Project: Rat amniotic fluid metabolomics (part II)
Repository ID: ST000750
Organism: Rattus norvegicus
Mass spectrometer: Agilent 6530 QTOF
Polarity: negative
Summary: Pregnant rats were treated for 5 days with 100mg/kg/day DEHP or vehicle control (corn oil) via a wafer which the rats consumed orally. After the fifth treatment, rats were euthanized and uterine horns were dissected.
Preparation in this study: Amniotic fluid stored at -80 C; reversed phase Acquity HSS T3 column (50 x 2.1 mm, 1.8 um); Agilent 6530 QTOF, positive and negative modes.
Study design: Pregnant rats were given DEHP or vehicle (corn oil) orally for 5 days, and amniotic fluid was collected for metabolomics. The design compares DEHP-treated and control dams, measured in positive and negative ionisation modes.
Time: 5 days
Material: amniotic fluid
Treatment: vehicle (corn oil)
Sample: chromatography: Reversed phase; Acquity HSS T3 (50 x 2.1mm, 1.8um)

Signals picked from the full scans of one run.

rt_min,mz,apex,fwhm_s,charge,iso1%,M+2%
1.59,239.017,1.0e3,9,-,-,-
1.60,233.000,1.6e3,4,-,-,-
1.63,318.099,1.6e3,5,-,-,-
1.64,218.987,1.0e3,4,-,-,-
1.65,197.046,2.8e3,6,-,-,-
1.65,186.929,2.3e3,47,-,-,-
1.65,325.033,1.4e3,7,-,-,-
1.66,128.053,2.3e3,9,-,-,-
1.66,238.888,1.5e3,12,-,-,-
1.67,226.918,2.3e3,47,-,-,-
1.67,142.051,1.8e3,3,-,-,-
1.67,218.982,1.5e3,8,-,-,-
1.67,160.060,9.8e2,6,-,-,-
1.68,209.064,1.2e3,27,-,-,-
1.68,224.997,1.0e3,5,-,-,-
1.69,208.972,3.0e3,16,-,-,-
1.69,203.055,1.1e3,4,-,-,-
1.69,187.029,1.5e3,10,-,-,-
1.69,257.075,9.5e2,5,-,-,-
1.70,205.838,1.0e3,12,-,-,-
1.71,166.931,1.5e3,13,-,-,-
1.71,232.995,9.5e2,6,-,-,-
1.72,190.929,9.4e2,12,-,-,-
1.73,248.964,1.2e3,13,-,-,-
1.74,356.121,3.7e3,6,1,18,-
1.74,312.095,3.5e3,7,-,-,-
1.74,370.137,3.4e3,4,-,-,-
1.74,303.064,3.0e3,5,-,-,-
1.74,162.998,1.0e3,6,-,-,-
1.74,232.924,1.0e3,11,-,-,-
1.75,248.960,1.2e3,8,-,-,-
1.75,232.998,1.1e3,5,-,-,-
1.76,219.078,1.5e3,12,-,-,-
1.76,412.149,1.3e3,3,-,-,-
1.77,218.987,1.3e3,5,-,-,-
1.78,427.140,2.7e3,4,-,-,-
1.78,217.029,1.4e3,4,-,-,-
1.78,87.009,1.2e3,7,-,-,-
1.78,131.087,1.0e3,8,-,-,-
1.79,131.035,4.4e3,8,-,-,-
1.79,203.008,1.2e3,9,-,-,-
1.80,144.066,4.7e3,6,-,-,-
1.80,303.052,2.8e3,3,-,-,-
1.80,347.978,1.3e3,4,-,-,-
1.80,335.060,1.2e3,7,-,-,-
1.80,365.038,9.6e2,10,-,-,-
1.81,428.126,9.1e2,3,-,-,-
1.81,209.066,9.0e2,5,-,-,-
1.82,290.001,2.3e3,7,-,-,-
1.82,321.094,1.2e3,5,-,-,-
1.82,198.019,1.2e3,8,-,-,-
1.83,287.913,2.5e3,7,1,27,21
1.83,296.018,2.5e3,7,-,-,-
1.83,340.106,2.2e3,6,-,-,-
1.83,292.139,1.1e3,12,-,-,-
1.84,343.077,2.8e3,6,1,19,-
1.84,196.020,2.6e3,7,-,-,-
1.84,410.991,1.9e3,4,-,-,-
1.84,285.985,1.5e3,3,-,-,-
1.84,249.939,1.1e3,5,-,-,-
1.84,357.988,1.0e3,8,-,-,-
1.85,285.916,3.5e3,7,-,-,-
1.85,272.056,2.3e3,6,1,21,-
1.85,219.998,2.3e3,6,1,13,-
1.85,285.983,1.3e3,6,-,-,-
1.85,347.973,1.1e3,4,-,-,-
1.85,256.034,1.7e3,7,-,-,-
1.85,182.046,1.1e3,6,-,-,-
1.85,341.966,1.0e3,6,-,-,-
1.87,180.909,9.6e2,36,-,-,-
1.88,205.034,1.1e3,4,-,-,-
1.89,237.091,1.4e3,6,-,-,-
1.91,146.982,3.2e3,34,-,-,-
1.91,209.064,1.1e3,15,-,-,-
1.91,254.919,9.2e2,19,-,-,-
1.92,148.980,1.4e3,16,-,-,-
1.92,232.922,1.3e3,4,-,-,-
1.94,201.038,1.5e3,33,-,-,-
1.94,373.100,1.5e3,4,-,-,-
1.94,248.900,1.4e3,17,-,-,-
1.95,203.006,1.3e3,13,-,-,-
1.95,102.957,1.8e3,51,-,-,-
1.95,248.960,1.2e3,7,-,-,-
1.95,154.913,9.3e2,10,-,-,-
1.96,232.925,1.1e3,6,-,-,-
1.98,190.928,1.2e3,34,-,-,-
1.98,166.928,9.9e2,13,-,-,-
1.99,248.963,1.3e3,9,-,-,-
1.99,237.089,1.2e3,6,-,-,-
1.99,178.977,1.1e3,12,-,-,-
2.00,207.931,1.2e3,36,-,-,-
2.00,205.839,1.0e3,17,-,-,-
2.01,218.980,1.4e3,17,-,-,-
2.01,310.933,1.1e3,9,-,-,-
2.01,299.069,9.8e2,8,-,-,-
2.02,257.075,1.0e3,4,-,-,-
2.03,178.979,1.0e3,5,-,-,-
2.04,131.035,4.5e3,4,-,-,-
2.04,149.995,1.2e3,4,-,-,-
2.05,199.024,1.1e3,25,-,-,-
